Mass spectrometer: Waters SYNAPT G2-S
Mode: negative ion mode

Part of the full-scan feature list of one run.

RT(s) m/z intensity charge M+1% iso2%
571 312.132 9.6e2 - - -
571 810.410 7.9e2 - - -
571 823.387 7.0e2 - - -
571 839.423 7.0e2 - - -
571 899.565 6.5e2 - - -
571 757.377 5.7e2 - - -
571 818.501 5.6e2 - - -
571 939.508 5.1e2 - - -
573 373.202 3.2e3 1 22 -
573 685.354 1.8e3 - - -
573 438.262 1.6e3 - - -
573 619.420 1.5e3 - - -
573 798.534 1.1e3 - - -
573 632.355 9.5e2 - - -
573 483.315 7.9e2 - - -
573 746.557 7.6e2 - - -
573 951.545 7.2e2 - - -
573 931.497 7.1e2 - - -
573 787.534 7.1e2 - - -
573 791.488 5.8e2 - - -
573 719.480 5.2e2 - - -
574 673.356 4.6e3 1 37 -
574 489.277 3.8e3 1 33 -
574 417.220 1.9e3 - - -
574 415.225 1.3e3 - - -
574 633.418 9.7e2 - - -
574 405.141 8.8e2 - - -
575 425.257 4.2e3 - - -
575 493.294 4.2e3 1 35 -
575 435.251 2.8e3 1 38 -
575 927.520 2.6e3 1 60 -
575 664.195 2.3e3 - - -
575 774.491 1.2e3 - - -
575 539.314 9.6e2 - - -
575 272.231 6.8e2 - - -
576 303.200 3.2e3 - - -
576 283.264 1.9e3 - - -
576 739.236 1.6e3 - - -
576 750.389 8.5e2 - - -
576 399.188 5.3e2 - - -
